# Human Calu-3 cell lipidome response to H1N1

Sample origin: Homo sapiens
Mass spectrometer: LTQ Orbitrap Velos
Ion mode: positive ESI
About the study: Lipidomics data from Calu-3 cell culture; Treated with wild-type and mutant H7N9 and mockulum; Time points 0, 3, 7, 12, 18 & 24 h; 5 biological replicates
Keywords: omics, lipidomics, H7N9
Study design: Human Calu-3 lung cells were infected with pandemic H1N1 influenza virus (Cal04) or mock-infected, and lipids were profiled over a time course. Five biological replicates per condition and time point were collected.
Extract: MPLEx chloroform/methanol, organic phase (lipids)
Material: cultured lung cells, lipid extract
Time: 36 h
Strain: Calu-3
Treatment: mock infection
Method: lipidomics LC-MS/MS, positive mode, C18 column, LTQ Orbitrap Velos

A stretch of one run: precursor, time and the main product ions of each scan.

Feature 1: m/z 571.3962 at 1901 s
554.3496 100
553.3219 74
562.6169 67
511.1706 60
510.2651 26
513.2390 22
461.2153 19
486.5031 18
371.2992 17
372.3273 15
311.2594 14
527.1495 13
484.4228 13
413.3282 13
237.2413 12
528.1440 12
312.3220 11
325.2190 11
525.4060 10
529.1324 10
499.1216 9
335.1927 9

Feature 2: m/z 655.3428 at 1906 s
599.3116 100
598.2759 22
543.2173 8
623.5015 4
597.4172 3
637.1340 3

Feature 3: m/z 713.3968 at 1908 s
694.6149 100
695.4873 51
653.5254 47
654.4989 44
639.3929 35
655.5057 30
696.3000 28
615.3951 23
652.8600 21
334.9675 21
383.0562 20
276.1152 20
614.5428 20
593.4221 20
669.4337 20
492.4096 19
317.1019 17
358.9783 17
530.3884 17
665.3488 16
427.1899 15
485.5220 14

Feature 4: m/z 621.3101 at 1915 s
565.2271 100
509.1702 18
565.8439 7
591.3883 5
377.1478 3

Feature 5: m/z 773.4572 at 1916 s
183.9498 100
715.3247 63
755.3373 41
185.0287 22
713.5948 20
743.1289 18
714.4474 16
535.0025 13
764.6318 13
688.8340 11
588.4193 11
627.4537 10
635.7802 10
752.8057 10
642.7854 9
595.2742 9
747.0443 8
675.6196 8
729.5850 8
718.3179 7
742.2260 7
461.4537 6

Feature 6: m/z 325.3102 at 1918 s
307.2571 100
265.0242 49
289.3434 29
257.2236 24
239.2192 17
233.1688 16
211.0674 14
251.2495 14
235.2372 14
213.0583 12
308.1741 11
221.1182 10
137.0698 10
249.1265 10
123.1062 10
267.1913 9
293.2311 8
111.1388 7
179.1830 7
97.0984 7
197.0557 7
121.1185 7

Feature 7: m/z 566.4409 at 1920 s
510.1885 100
548.2457 42
369.4485 40
549.3267 26
506.2556 18
509.2379 12
508.3288 11
557.7062 9
536.2703 8
550.1901 6
530.2635 6
522.3531 6
511.3081 6
489.9471 6
425.3138 5
507.2079 5
313.3261 4
524.2078 4
503.1430 4
372.1199 3
531.0321 3
447.8507 3

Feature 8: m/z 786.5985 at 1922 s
183.9777 100
768.5754 11
727.3656 11
568.4456 5
184.7950 3

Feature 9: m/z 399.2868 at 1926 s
381.3314 100
299.2024 77
199.1579 15
255.0749 10
343.3189 7
339.1572 7
279.1955 7
391.2685 7
287.1744 6
247.1911 5
259.1843 5
299.9331 5
340.3645 5
215.1033 4
167.0963 3
161.1127 3

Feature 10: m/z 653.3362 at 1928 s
621.3394 100
565.2664 42
597.3026 20
575.3984 16
557.3796 14
509.3056 9
541.3154 7
363.1533 7
527.4146 6
433.2356 6
178.9928 5
591.3312 4
489.4126 4
377.1891 4
447.1730 3

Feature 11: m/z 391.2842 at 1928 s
279.1036 100
148.9552 93
113.0821 30
261.0458 27
166.9486 18
275.1800 6
247.0024 6

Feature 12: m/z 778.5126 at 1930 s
184.0730 100
152.0067 27
370.1730 27
342.1420 23
219.1744 21
241.1561 13
213.1242 9
560.3094 8
185.0766 7
124.9995 5

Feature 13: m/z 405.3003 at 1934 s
387.1512 100
247.1249 73
289.2586 49
141.1504 44
388.0117 37
279.1240 34
275.1194 31
127.1670 27
233.0960 19
149.1313 15
261.2226 15
113.1425 14
345.1443 12
265.1136 10
347.2547 10
329.1850 10
323.0107 9
361.8784 8
133.0569 8
364.1669 8
216.2757 6
373.2610 6

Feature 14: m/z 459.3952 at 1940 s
441.3218 100
403.2765 98
442.3455 42
399.2685 38
371.1379 22
417.2607 21
361.2186 20
401.1476 16
287.3301 15
450.0789 14
149.1086 14
413.0115 13
385.2196 12
375.1747 12
339.2946 11
366.1524 11
316.3374 11
423.3273 11
404.2657 11
443.2163 10
359.2389 9
307.2652 8

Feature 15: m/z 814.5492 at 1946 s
814.5460 100
796.7524 66
727.6215 45
184.1259 37
718.2397 23
629.5786 23
669.4435 18
776.4736 16
531.4296 14
541.4547 14
291.1296 14
655.7733 13
209.0182 13
771.7979 12
754.4514 12
755.2491 12
779.5521 11
716.6907 11
791.8639 11
365.9886 11
778.6656 10
673.6182 10

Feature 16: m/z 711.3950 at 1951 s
653.4340 100
693.4863 25
652.5546 17
591.9172 10
669.5453 9
587.5525 8
625.9351 7
650.5605 6
654.1014 6
425.3028 5
702.6224 5
692.7386 5
473.2699 5
668.5746 4
694.5248 4
455.4389 4
454.4869 4
646.4143 4
433.2123 4
471.3627 4
612.7710 4
506.1696 3

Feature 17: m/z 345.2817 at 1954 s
313.2258 100
295.1915 25
285.2318 17
271.2010 16
261.0952 9
263.1982 8
217.2068 7
249.1987 6
203.1131 6
247.0730 6
229.2399 6
275.1809 6
177.0951 5
201.1668 4
327.2784 4
215.0324 4
197.1433 3

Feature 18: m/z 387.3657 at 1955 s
369.4272 100
287.2783 40
233.2444 27
273.2999 22
327.3034 21
275.3400 21
261.1238 19
219.2802 19
259.1843 14
179.1254 14
207.2057 12
247.2348 11
205.2059 11
165.1408 10
193.1458 10
84.9628 8
345.2155 8
341.3008 8
215.2214 8
359.4034 8
343.3274 7
201.2009 7

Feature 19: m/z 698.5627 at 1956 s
680.5723 100
600.5529 43
642.4625 37
638.1818 30
518.7415 27
681.5624 20
442.3672 19
613.3901 19
469.6548 18
668.3917 16
581.6145 15
632.8185 15
584.7637 14
654.7411 11
635.2733 11
578.7579 10
293.1127 10
262.1395 10
662.6412 10
626.8429 9
482.4501 9
311.2954 9

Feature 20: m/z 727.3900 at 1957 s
671.3765 100
667.4716 80
628.6232 22
698.8567 19
666.1549 18
709.7189 17
708.6276 14
669.5651 13
691.0338 12
668.4868 10
584.7740 10
444.0021 9
710.4701 9
562.5154 8
445.1062 8
459.2484 8
699.8723 8
463.4309 8
647.0920 8
323.1502 7
650.0142 7
630.3027 7

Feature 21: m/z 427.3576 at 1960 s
269.1447 100
287.1856 22
128.9882 15
409.1812 6
410.2451 4
367.3471 4

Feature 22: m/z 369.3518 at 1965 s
324.3081 100
327.0622 24
351.2828 21
243.1564 20
257.1641 17
175.1620 14
161.1131 13
233.1226 13
203.1299 11
229.1785 10
259.2307 10
215.1463 9
217.1400 8
163.1487 8
205.1908 8
273.1478 8
313.2252 7
247.2339 7
219.2392 6
189.1134 6
287.2925 6
309.1232 6

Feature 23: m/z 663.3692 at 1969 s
605.3144 100
495.2655 46
551.3267 31
184.0727 18
527.2983 15
607.3925 11
399.1467 7
434.9172 5
119.1614 4
473.2292 4
363.1522 4
138.8698 3
106.9492 3
370.1135 3
461.8123 3
502.7855 3
107.9352 3
256.1607 3

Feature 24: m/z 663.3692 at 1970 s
607.4900 100
605.4495 29
646.3947 24
527.3095 18
645.4852 18
603.5581 17
551.3276 13
619.6586 12
490.5331 11
492.5778 11
485.7996 10
652.4527 9
626.9666 9
344.2527 8
618.9797 8
445.2835 7
636.9636 7
184.0376 7
439.3154 6
633.6603 6
582.8199 6
517.4412 6

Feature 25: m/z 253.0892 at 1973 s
235.0967 100
210.9975 61
194.9765 50
192.9389 43
176.9300 21
217.1017 16
174.9486 12
207.1965 10
197.1907 6
139.0269 5
169.0235 5
221.1707 4
179.1239 4
236.2253 4
133.0499 4
81.0672 3
161.0914 3
196.0150 3

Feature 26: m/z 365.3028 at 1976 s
347.2595 100
305.0617 32
348.2632 18
249.1140 16
329.3119 16
335.3533 14
305.9247 14
99.0971 10
320.7810 9
323.0422 8
307.3012 8
295.0103 8
319.2332 7
263.0735 7
109.1262 7
211.1241 6
309.2135 6
248.1144 6
165.0568 6
246.9890 6
253.2129 6
123.0534 5

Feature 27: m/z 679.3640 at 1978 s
184.0729 100
621.3104 10
543.2964 7
661.4617 7
133.0859 7
453.0128 5
292.2344 5
421.9684 5
185.0763 5
98.1128 5
664.5511 4
635.7640 4
286.7828 4
328.1998 4
562.7424 4
205.9524 4
153.1299 4
138.0764 4
91.9573 4
98.1062 3

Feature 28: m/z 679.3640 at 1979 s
621.4434 100
661.6865 82
660.8742 66
575.9991 26
635.4824 18
403.3322 17
619.3146 16
642.7742 16
507.3973 15
668.7957 14
388.1949 14
594.1737 14
591.2275 13
454.6989 12
532.6304 11
595.0377 11
670.4581 11
636.4896 10
608.1409 10
216.0619 10
581.8569 10
472.2613 9

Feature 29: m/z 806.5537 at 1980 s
621.6011 100
747.5061 28
788.5963 27
603.6371 11
184.0547 8
719.3501 8
665.4987 7
623.6052 6
797.5764 6
789.6309 5
746.8533 4
770.5790 4
588.3320 4
763.5719 4
762.4387 4

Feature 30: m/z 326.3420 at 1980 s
326.3417 100
266.9883 27
224.9783 17
233.0358 17
153.0696 11
266.0052 10
251.0465 8
229.1008 6
228.0928 3
299.1781 3
171.0800 2
152.0619 2
95.0856 2
309.0686 2
215.0246 2
234.1679 2
215.0668 2
223.9794 2
206.0546 1
284.2923 1
135.8779 1
270.2779 1

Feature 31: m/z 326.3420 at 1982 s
308.2664 100
309.2331 56
266.0877 44
254.2242 33
284.1339 23
281.3169 17
183.1641 15
266.9955 13
291.2986 13
298.2808 13
268.0151 11
253.1773 11
206.2170 10
270.1960 9
290.3469 8
170.0743 7
242.2298 7
238.2685 7
236.2872 6
243.0698 6
194.0303 6
268.9272 5

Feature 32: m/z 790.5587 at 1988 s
605.4830 100
772.5320 51
731.5240 33
692.5413 23
184.0359 22
773.5222 17
591.4339 17
607.6716 14
730.5563 14
446.2971 14
774.2324 11
747.6161 10
365.2928 9
746.5836 8
643.4077 7
649.5815 7
758.5725 7
436.2227 7
729.7197 6
610.0525 6
185.1293 6
716.1660 6

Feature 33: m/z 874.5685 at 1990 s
874.5649 100
689.6584 68
789.6056 46
856.7985 38
787.5730 23
858.5397 12
816.0468 10
590.2573 9
530.8007 8
855.8770 8
776.3376 8
680.2629 7
774.7087 7
614.7991 7
592.2231 7
828.9534 7
846.6820 7
587.1855 6
507.3089 6
287.0728 6
812.4446 6
827.2256 6

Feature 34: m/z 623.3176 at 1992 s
567.2605 100
511.2077 34
566.3226 26
435.1504 15
510.1916 15
434.1507 15
336.2188 10
337.1734 7
272.1790 7
335.1316 6
273.2308 5
433.1615 5
242.2279 4
271.1728 4
241.1808 4
567.8830 3
243.1715 3

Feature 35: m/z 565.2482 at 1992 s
509.1733 100
335.2050 18
271.1457 11
424.4431 9
453.1281 6
279.1649 5
241.2180 3
215.1054 3

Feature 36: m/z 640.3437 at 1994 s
623.4283 100
584.3791 56
583.5889 34
622.4951 23
621.3326 22
555.3079 16
311.2219 12
577.4357 11
595.5269 10
383.2810 9
626.3665 8
341.2745 8
402.3868 8
433.1435 7
582.4804 6
552.5432 6
605.4233 6
558.3068 6
434.3158 5
581.5452 5
312.1821 5
551.0432 5

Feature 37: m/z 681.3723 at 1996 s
621.4091 100
622.5184 34
663.4202 15
501.5921 10
645.0513 8
583.4441 7
679.5865 6
184.0797 6
390.3238 6
337.1495 6
539.3508 5
519.3978 5
518.5173 5
541.2437 5
383.3557 4
627.5266 4
637.2887 4
656.2242 4
596.4017 4
269.0909 4
650.3053 4
604.7053 3

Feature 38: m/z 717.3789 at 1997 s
184.0730 100
219.1743 54
97.0764 42
217.1580 16
185.0764 8
458.4827 6
123.0326 6
138.9240 6
141.9344 6
450.1963 6
573.6980 6
304.8623 6
177.0907 5
383.4274 5
114.0281 5
299.9587 5
346.0357 5
476.5023 5
669.2048 5

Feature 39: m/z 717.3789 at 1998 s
699.6902 100
629.6335 88
309.2478 72
665.5300 48
467.1995 47
635.2113 41
453.1972 39
696.3964 38
377.2913 36
675.0557 31
163.1943 28
425.4348 28
523.3748 25
565.4101 23
684.3823 22
661.2134 21
482.2669 19
421.8362 18
700.3676 18
437.4409 17
276.9452 15
499.3344 12

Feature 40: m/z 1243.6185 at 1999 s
622.2542 100
623.4346 69
621.3652 36
1226.1678 10
1214.2531 10
899.2075 8
475.3244 6
1029.2202 4
1213.5052 3
565.2774 3

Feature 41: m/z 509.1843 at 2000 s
453.0926 100
223.0150 11
279.0763 8
397.0765 5
453.7357 3

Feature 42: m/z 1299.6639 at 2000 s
1261.6624 100
1243.5077 49
947.4689 46
679.4466 44
1210.7498 37
1152.6919 26
1226.9353 24
1246.4070 21
674.6226 18
779.3331 18
848.4854 18
1174.0823 16
741.6864 15
1222.5570 9
521.7730 7

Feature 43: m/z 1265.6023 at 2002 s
644.3359 100
645.3510 60
643.3800 54

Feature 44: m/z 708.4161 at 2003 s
184.0730 100
621.3073 17
185.0774 13
509.1750 12
453.1140 9
111.8885 4

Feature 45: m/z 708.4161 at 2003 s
367.1393 100
183.9987 90
666.5367 89
621.4476 74
237.2445 73
632.4481 69
677.5065 64
444.0972 56
301.0828 52
689.9113 51
529.4354 48
650.4424 47
619.6503 43
484.7404 38
213.0935 38
451.2523 37
410.1958 33
573.8135 31
187.1530 30
607.0992 27
561.7410 27
273.3392 26

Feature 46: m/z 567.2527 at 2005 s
511.2297 100
510.2727 28
337.2054 9
335.2435 7
336.2513 7
511.8320 6
273.2618 5
455.1960 5
378.1715 4
272.2312 4
271.2041 4
454.1442 3

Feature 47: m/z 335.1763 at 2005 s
279.1002 100
271.1598 51
243.2093 33
223.0372 24
277.1065 13
281.1902 11
213.1380 9
305.2416 6
253.2303 5
283.1496 5
205.0479 5

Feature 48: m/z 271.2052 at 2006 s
215.1135 100
159.0847 44
213.0844 7
121.0880 6

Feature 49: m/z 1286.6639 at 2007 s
1227.0239 100
1250.0195 74
1268.4194 71
666.4199 70
1178.3179 69
704.5505 39
1257.4437 31
1004.5791 30
1212.2318 28
1202.2200 25
1266.1100 22
1206.4868 16
1253.4952 13
593.1619 12
1201.3434 10
754.7476 6

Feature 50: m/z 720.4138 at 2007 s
100.1122 100
184.0731 48
621.3095 6

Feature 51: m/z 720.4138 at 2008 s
621.4663 100
687.2201 93
662.3787 82
647.6390 81
514.9744 79
184.0914 75
627.5006 75
692.9208 53
677.3229 50
450.3017 45
659.1282 42
201.0218 41
685.5496 41
684.1871 38
706.2340 37
480.3358 35
383.3153 28
661.0457 28
399.3230 27
478.5441 27
373.3431 25
396.3759 24

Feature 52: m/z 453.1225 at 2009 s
397.0063 100
223.0120 22
279.0825 7

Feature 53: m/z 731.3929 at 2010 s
184.0729 100
111.0916 19
509.1700 10
643.2964 9
646.2792 7
511.1559 6
318.9790 6
232.8721 6
502.1020 5
522.9352 5
137.1041 5
370.8268 5
380.2942 5
313.2463 5
142.1824 5
176.8347 5

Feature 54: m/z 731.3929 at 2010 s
553.5438 100
713.8229 97
643.4292 84
622.5035 82
168.0786 75
675.4127 50
549.5385 44
642.2332 30

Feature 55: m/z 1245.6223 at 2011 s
1245.6206 100
1225.5074 38
971.0735 29
1192.3383 23
1222.9854 23
1228.2637 19
1055.5811 14
643.7279 5

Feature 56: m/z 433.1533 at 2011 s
377.0823 100
279.0614 37
320.9789 29
245.0463 17
223.0439 7
215.0609 5

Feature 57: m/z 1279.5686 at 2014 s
1279.5579 100
1045.9630 39
1032.4658 24
643.4591 18
1219.7384 12
1198.1305 11
1261.2675 9
1195.4916 7
281.7474 5

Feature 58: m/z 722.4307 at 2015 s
496.4130 100
659.2899 46
592.4092 41
624.7150 38
533.4491 37
184.1379 34
662.6101 34
241.2738 32
450.5310 27
468.4162 26
639.2590 24
677.4330 23
497.3697 21
529.4244 17
438.4948 16
705.5509 14
550.6245 13
648.3923 11
664.0391 10
459.5594 10
345.3121 9
704.4426 7

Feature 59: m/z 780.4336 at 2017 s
412.3050 100
761.9086 93
575.8707 78
643.5971 76
737.2167 67
756.3258 67
501.7142 66
722.8663 65
633.3995 44
750.3894 40
661.3053 36
653.1665 32
721.5026 23
389.3000 12

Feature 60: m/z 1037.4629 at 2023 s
1019.5558 100
979.7750 52
417.3819 50
782.4774 45
952.4829 42
995.1781 41
917.5959 37
868.9606 36
727.3470 33
981.9441 31
621.2458 27
1027.4392 27
582.4495 23
451.2552 23
896.8625 22
752.3071 20
768.3317 20
892.6272 19
682.4698 19
906.0277 18
993.4130 18
655.1720 17
